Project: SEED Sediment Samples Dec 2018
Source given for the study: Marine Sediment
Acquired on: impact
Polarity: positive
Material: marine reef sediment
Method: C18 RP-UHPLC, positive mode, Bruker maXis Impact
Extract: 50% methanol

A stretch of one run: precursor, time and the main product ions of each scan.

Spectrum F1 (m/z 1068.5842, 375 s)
Mass,I(rel)
1068.595,1.00
903.544,0.07
902.544,0.08
766.408,0.17
748.387,0.05
603.358,0.07
602.364,0.17
466.233,0.09
449.203,0.12
448.222,0.20
302.177,0.13
137.130,0.06

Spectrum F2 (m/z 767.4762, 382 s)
Mass,I(rel)
767.475,1.00
765.950,0.08
765.413,0.08
744.784,0.07
744.437,0.06
730.919,0.06
576.994,0.06
308.266,0.08
307.264,0.11
251.087,0.05
226.952,0.09
133.087,0.08
89.060,0.05

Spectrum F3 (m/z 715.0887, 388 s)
Mass,I(rel)
715.088,1.00
713.437,0.06
713.400,0.05
712.407,0.06
671.057,0.05
670.730,0.09
613.341,0.05
437.185,0.09
349.179,0.05
308.266,0.08
307.265,0.33
133.085,0.07
89.058,0.06
67.055,0.05

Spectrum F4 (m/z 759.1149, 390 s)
Mass,I(rel)
759.112,1.00
714.755,0.39
613.345,0.37
307.261,0.72
226.948,0.49
140.067,0.74
133.087,0.54
101.060,0.31

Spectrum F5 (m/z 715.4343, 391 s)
Mass,I(rel)
715.434,1.00
712.921,0.03
701.391,0.02
691.086,0.01
690.081,0.02
649.389,0.02
537.283,0.02
308.267,0.03
307.264,0.13
177.113,0.02
133.086,0.05
89.063,0.03

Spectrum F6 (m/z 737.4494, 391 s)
Mass,I(rel)
737.446,1.00
735.094,0.01
734.772,0.03
734.431,0.05
734.101,0.01
569.315,0.01
525.290,0.01
308.270,0.02
307.261,0.09
262.923,0.01
177.112,0.02
134.092,0.01
133.086,0.04
89.061,0.01

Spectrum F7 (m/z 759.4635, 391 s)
Mass,I(rel)
759.460,1.00
757.457,0.01
756.958,0.01
756.462,0.01
734.773,0.02
713.379,0.01
693.927,0.02
693.422,0.03
613.336,0.01
569.313,0.02
308.264,0.02
307.264,0.13
177.110,0.01
133.085,0.04

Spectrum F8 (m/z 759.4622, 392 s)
Mass,I(rel)
759.460,1.00
757.442,0.01
756.951,0.02
756.447,0.01
693.419,0.02
308.268,0.02
307.263,0.14
245.225,0.01
221.136,0.01
177.113,0.02
140.069,0.01
133.086,0.05
131.071,0.01
89.060,0.02

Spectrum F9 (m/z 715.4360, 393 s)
Mass,I(rel)
715.434,1.00
712.922,0.01
712.427,0.02
690.748,0.01
690.405,0.03
690.077,0.02
649.389,0.01
308.267,0.03
307.263,0.13
177.112,0.01
133.085,0.04
109.100,0.01
95.087,0.01
89.059,0.02

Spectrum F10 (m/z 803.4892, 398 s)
Mass,I(rel)
803.487,1.00
800.987,0.05
800.500,0.02
737.949,0.03
737.454,0.07
371.157,0.02
308.267,0.03
307.264,0.09
213.183,0.06
140.072,0.02
133.086,0.04

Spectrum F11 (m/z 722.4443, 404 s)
Mass,I(rel)
722.442,1.00
719.943,0.01
719.430,0.01
665.404,0.01
657.405,0.02
656.908,0.03
656.403,0.04
481.260,0.01
467.202,0.01
308.270,0.01
307.262,0.06
177.111,0.01
144.079,0.02
133.085,0.03

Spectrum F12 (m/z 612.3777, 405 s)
Mass,I(rel)
612.376,1.00
609.362,0.01
555.825,0.01
555.325,0.01
308.267,0.01
307.262,0.08
177.110,0.01
133.085,0.01
95.085,0.01
89.060,0.01

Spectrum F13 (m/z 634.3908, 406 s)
Mass,I(rel)
634.390,1.00
631.883,0.01
631.378,0.01
577.333,0.01
568.850,0.01
568.351,0.01
308.265,0.02
307.264,0.07
177.112,0.01
133.085,0.02

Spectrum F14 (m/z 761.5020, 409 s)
Mass,I(rel)
761.502,1.00

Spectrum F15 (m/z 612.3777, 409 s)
Mass,I(rel)
612.376,1.00
610.339,0.01
609.344,0.01
546.341,0.02
309.273,0.01
308.265,0.02
307.262,0.05
177.111,0.01
135.114,0.01
133.086,0.01
109.100,0.01
89.061,0.01

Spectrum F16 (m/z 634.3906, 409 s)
Mass,I(rel)
634.390,1.00
632.432,0.09
631.887,0.01
631.429,0.41
630.426,0.04
568.859,0.02
568.347,0.02
308.264,0.01
307.266,0.05
226.949,0.01
133.085,0.01
89.059,0.01

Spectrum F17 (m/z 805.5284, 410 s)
Mass,I(rel)
805.529,1.00
803.490,0.01
802.990,0.01
802.498,0.01
308.267,0.01
307.261,0.01
200.948,0.01

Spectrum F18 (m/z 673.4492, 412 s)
Mass,I(rel)
673.450,1.00
671.709,0.01
671.064,0.01
262.922,0.01
228.207,0.01
227.201,0.05
158.965,0.01

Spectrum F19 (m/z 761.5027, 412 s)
Mass,I(rel)
761.503,1.00
759.480,0.01
308.265,0.01
307.266,0.01
216.922,0.01
133.085,0.01

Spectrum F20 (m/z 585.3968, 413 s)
Mass,I(rel)
585.392,1.00
583.386,0.01
558.012,0.02
475.991,0.01
229.210,0.01
228.204,0.06
227.200,0.30
194.937,0.01
177.123,0.01
144.078,0.01
133.085,0.01
89.060,0.02

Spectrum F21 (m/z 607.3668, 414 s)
Mass,I(rel)
607.365,1.00
605.425,0.01
549.303,0.01
542.332,0.01
541.830,0.03
541.325,0.04
507.283,0.01
308.263,0.01
307.262,0.02
228.203,0.03
227.201,0.12
200.952,0.01
133.086,0.01

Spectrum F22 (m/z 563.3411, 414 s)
Mass,I(rel)
563.340,1.00
497.804,0.01
497.299,0.01
228.203,0.03
227.200,0.11
133.087,0.01
89.059,0.01

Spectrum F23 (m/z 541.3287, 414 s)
Mass,I(rel)
541.326,1.00
228.204,0.03
227.200,0.14
133.085,0.01

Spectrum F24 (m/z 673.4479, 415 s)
Mass,I(rel)
673.452,1.00
636.870,0.04
636.369,0.04
607.366,0.10
585.344,0.05
541.817,0.04
541.320,0.07
519.319,0.07
497.296,0.05
393.293,0.04
227.203,0.06
200.951,0.05
158.962,0.04
128.952,0.04

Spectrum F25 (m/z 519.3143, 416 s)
Mass,I(rel)
519.314,1.00
516.806,0.01
453.774,0.01
453.273,0.02
228.204,0.03
227.200,0.18
133.086,0.01
89.059,0.01

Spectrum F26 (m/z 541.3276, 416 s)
Mass,I(rel)
541.327,1.00
483.278,0.01
476.289,0.03
475.790,0.05
475.286,0.09
469.253,0.01
453.278,0.03
431.759,0.02
431.264,0.02
277.094,0.01
261.134,0.01
228.200,0.02
227.200,0.17
189.041,0.01

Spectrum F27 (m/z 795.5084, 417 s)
Mass,I(rel)
795.509,1.00
227.201,0.01

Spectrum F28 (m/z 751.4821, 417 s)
Mass,I(rel)
751.483,1.00
227.201,0.01

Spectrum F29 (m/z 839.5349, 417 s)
Mass,I(rel)
839.535,1.00
707.455,0.01
228.203,0.01
227.200,0.01

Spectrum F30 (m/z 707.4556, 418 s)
Mass,I(rel)
707.904,0.01
707.812,0.02
707.457,1.00

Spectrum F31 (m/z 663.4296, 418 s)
Mass,I(rel)
663.430,1.00
463.252,0.01

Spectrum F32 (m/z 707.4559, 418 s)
Mass,I(rel)
707.904,0.01
707.812,0.01
707.456,1.00

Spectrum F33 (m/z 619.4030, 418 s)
Mass,I(rel)
619.405,1.00
419.225,0.01

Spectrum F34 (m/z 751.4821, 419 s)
Mass,I(rel)
751.483,1.00
619.407,0.01

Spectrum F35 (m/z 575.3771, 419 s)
Mass,I(rel)
575.378,1.00
375.199,0.01

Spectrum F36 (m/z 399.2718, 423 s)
Mass,I(rel)
399.272,1.00
310.285,0.04
309.279,0.13
113.962,0.03

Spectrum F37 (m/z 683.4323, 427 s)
Mass,I(rel)
683.435,1.00
680.434,0.04
278.893,0.03
227.203,0.14
158.963,0.03

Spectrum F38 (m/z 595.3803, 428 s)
Mass,I(rel)
595.381,1.00
262.926,0.03
228.202,0.03
227.198,0.13
194.928,0.02

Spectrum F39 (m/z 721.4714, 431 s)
Mass,I(rel)
721.472,1.00
719.487,0.11
719.431,0.08
200.956,0.04
133.087,0.06

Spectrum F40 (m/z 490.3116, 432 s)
Mass,I(rel)
490.312,1.00
488.340,0.07
487.331,0.18
265.079,0.13
226.950,0.03
185.113,0.04
133.087,0.03
89.063,0.04
80.948,0.03

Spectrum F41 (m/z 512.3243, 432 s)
Mass,I(rel)
512.325,1.00
447.226,0.05
287.068,0.05
227.201,0.06
137.130,0.05
133.085,0.05
121.062,0.04

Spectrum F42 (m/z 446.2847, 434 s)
Mass,I(rel)
446.284,1.00
443.327,0.18
443.299,0.11
90.975,0.06

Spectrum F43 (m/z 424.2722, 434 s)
Mass,I(rel)
424.271,1.00
324.325,0.25
142.937,0.08

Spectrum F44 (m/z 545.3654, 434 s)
Mass,I(rel)
545.367,1.00
427.208,0.04

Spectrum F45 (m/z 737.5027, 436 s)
Mass,I(rel)
737.502,1.00

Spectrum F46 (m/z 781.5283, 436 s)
Mass,I(rel)
781.528,1.00
779.491,0.02
738.459,0.03
307.263,0.02
304.239,0.02
303.231,0.04
277.233,0.02
276.229,0.21
226.951,0.03
177.112,0.02
158.965,0.02
134.087,0.02
133.085,0.02
121.101,0.02

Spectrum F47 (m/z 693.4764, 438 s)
Mass,I(rel)
693.477,1.00
691.398,0.02
690.395,0.01
650.382,0.02
650.057,0.03
561.403,0.02
437.193,0.02
303.232,0.02
264.933,0.01
226.949,0.02
216.924,0.02

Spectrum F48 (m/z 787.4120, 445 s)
Mass,I(rel)
787.413,1.00
242.941,0.02
227.203,0.02
128.955,0.02

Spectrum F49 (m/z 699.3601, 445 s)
Mass,I(rel)
699.361,1.00
697.441,0.01
644.014,0.01
226.949,0.01

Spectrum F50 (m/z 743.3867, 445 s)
Mass,I(rel)
743.387,1.00
740.454,0.01
723.427,0.01
699.414,0.01
336.925,0.01
227.200,0.01
226.950,0.02
200.954,0.02
147.046,0.01

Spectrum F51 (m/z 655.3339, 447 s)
Mass,I(rel)
655.334,1.00
653.404,0.01
147.048,0.01

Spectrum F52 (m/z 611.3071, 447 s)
Mass,I(rel)
611.308,1.00
609.342,0.03
425.212,0.01

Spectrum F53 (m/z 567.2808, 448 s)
Mass,I(rel)
567.281,1.00
567.188,0.01
567.003,0.01
566.667,0.01

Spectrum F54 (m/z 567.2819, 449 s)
Mass,I(rel)
567.281,1.00
564.357,0.01
307.261,0.01
226.951,0.01
158.966,0.01

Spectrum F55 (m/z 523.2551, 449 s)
Mass,I(rel)
523.255,1.00

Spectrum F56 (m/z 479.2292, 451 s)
Mass,I(rel)
479.228,1.00
477.314,0.01
82.946,0.02

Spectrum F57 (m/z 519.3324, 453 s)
Mass,I(rel)
519.331,1.00
517.369,0.01
517.323,0.01
377.222,0.01
333.189,0.02
158.966,0.01
128.953,0.01
89.063,0.01
85.102,0.01

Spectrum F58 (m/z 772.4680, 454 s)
Mass,I(rel)
772.469,1.00
770.464,0.01
769.483,0.01
769.121,0.01
707.438,0.01
706.930,0.03
706.430,0.06
308.266,0.02
307.262,0.06
256.244,0.01
255.231,0.03
226.950,0.03
158.963,0.01
133.085,0.01

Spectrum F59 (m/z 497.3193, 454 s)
Mass,I(rel)
497.319,1.00
333.188,0.01
226.953,0.01
158.965,0.01
151.086,0.01
147.100,0.01
133.087,0.01
90.976,0.01

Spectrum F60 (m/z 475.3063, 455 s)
Mass,I(rel)
475.306,1.00
473.343,0.01
472.301,0.01
333.190,0.01
200.952,0.01
103.075,0.01
89.060,0.01

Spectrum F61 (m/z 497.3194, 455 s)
Mass,I(rel)
497.319,1.00
226.952,0.07
158.963,0.11
103.074,0.03
90.977,0.04

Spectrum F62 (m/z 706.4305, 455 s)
Mass,I(rel)
706.429,1.00
703.411,0.01
682.399,0.01
670.896,0.01
644.020,0.02
640.886,0.01
640.384,0.02
508.273,0.01
507.270,0.03
309.276,0.01
307.265,0.04
226.950,0.01
158.965,0.01
89.061,0.01

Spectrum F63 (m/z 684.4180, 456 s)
Mass,I(rel)
684.417,1.00
682.416,0.02
681.410,0.01
507.279,0.02
308.263,0.01
307.260,0.05
255.234,0.09
227.200,0.02
216.921,0.02
158.963,0.02
134.089,0.01
133.085,0.03
89.060,0.02
87.049,0.01

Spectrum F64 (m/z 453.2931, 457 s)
Mass,I(rel)
453.292,1.00
450.280,0.01
377.209,0.01
333.184,0.01
151.083,0.01
103.076,0.02

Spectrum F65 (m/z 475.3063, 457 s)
Mass,I(rel)
475.305,1.00
473.324,0.04

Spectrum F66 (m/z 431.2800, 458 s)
Mass,I(rel)
431.280,1.00
226.951,0.02
154.981,0.01
133.084,0.02
107.085,0.01
90.977,0.04
80.947,0.01

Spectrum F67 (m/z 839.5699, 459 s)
Mass,I(rel)
839.571,1.00
772.474,0.01

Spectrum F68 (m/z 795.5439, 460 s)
Mass,I(rel)
795.544,1.00
794.986,0.01
794.485,0.01

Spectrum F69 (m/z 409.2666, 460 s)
Mass,I(rel)
409.266,1.00
90.972,0.12

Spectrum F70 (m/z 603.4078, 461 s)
Mass,I(rel)
603.409,1.00
283.262,0.06
216.921,0.06
206.893,0.05
200.953,0.07
128.956,0.05

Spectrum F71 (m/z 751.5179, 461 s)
Mass,I(rel)
751.518,1.00
750.451,0.01

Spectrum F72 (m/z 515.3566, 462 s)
Mass,I(rel)
515.357,1.00
264.927,0.07

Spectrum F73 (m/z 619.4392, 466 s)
Mass,I(rel)
619.439,1.00
558.017,0.02
540.006,0.05
477.988,0.02
475.995,0.01
455.987,0.01
415.972,0.01
413.977,0.01
393.969,0.01
331.953,0.01

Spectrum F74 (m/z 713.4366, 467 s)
Mass,I(rel)
713.438,1.00
711.467,0.09
650.397,0.05
647.390,0.09
519.263,0.04
307.261,0.06
200.951,0.04

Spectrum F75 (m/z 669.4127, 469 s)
Mass,I(rel)
669.412,1.00
604.376,0.01
603.370,0.02
307.265,0.02
200.954,0.03
192.917,0.01
158.964,0.02
80.948,0.01

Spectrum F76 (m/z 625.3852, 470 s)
Mass,I(rel)
625.384,0.35
623.032,0.26
622.028,1.00
558.016,0.04
541.011,0.02
540.006,0.13
477.989,0.05
475.993,0.03
455.989,0.03
413.977,0.02
393.971,0.03

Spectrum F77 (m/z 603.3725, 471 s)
Mass,I(rel)
603.371,1.00
307.264,0.02
133.085,0.01

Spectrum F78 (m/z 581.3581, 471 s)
Mass,I(rel)
581.359,1.00
308.265,0.01
307.263,0.02

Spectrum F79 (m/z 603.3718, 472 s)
Mass,I(rel)
603.372,1.00
538.322,0.01
537.829,0.02
537.329,0.01
307.262,0.01
200.951,0.01
158.961,0.01

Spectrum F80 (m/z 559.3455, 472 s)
Mass,I(rel)
559.345,1.00
308.265,0.01
307.264,0.02

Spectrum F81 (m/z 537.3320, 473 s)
Mass,I(rel)
537.332,1.00
534.396,0.01
307.261,0.02

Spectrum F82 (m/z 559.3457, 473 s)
Mass,I(rel)
559.345,1.00
307.262,0.02
216.921,0.01

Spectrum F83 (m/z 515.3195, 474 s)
Mass,I(rel)
515.319,1.00
307.263,0.02
95.085,0.01
89.061,0.01

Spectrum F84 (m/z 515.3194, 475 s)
Mass,I(rel)
515.318,1.00
307.262,0.02
95.086,0.01

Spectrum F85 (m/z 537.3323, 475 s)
Mass,I(rel)
537.331,1.00
497.279,0.03
471.293,0.09
307.259,0.02
216.921,0.04
200.954,0.09

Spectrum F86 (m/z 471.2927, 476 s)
Mass,I(rel)
471.293,1.00
375.195,0.02
307.266,0.02
271.153,0.02
200.952,0.04
133.084,0.02
89.062,0.02

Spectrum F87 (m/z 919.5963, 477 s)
Mass,I(rel)
919.596,1.00

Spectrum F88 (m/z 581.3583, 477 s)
Mass,I(rel)
581.358,1.00
305.263,0.05
304.261,0.87

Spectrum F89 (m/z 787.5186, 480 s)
Mass,I(rel)
787.518,1.00

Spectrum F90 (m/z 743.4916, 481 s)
Mass,I(rel)
743.491,1.00

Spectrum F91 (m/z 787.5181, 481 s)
Mass,I(rel)
787.517,1.00
785.503,0.01
784.480,0.01
378.905,0.01
310.936,0.01
264.927,0.01
242.940,0.01
226.953,0.02
216.922,0.01
200.954,0.01
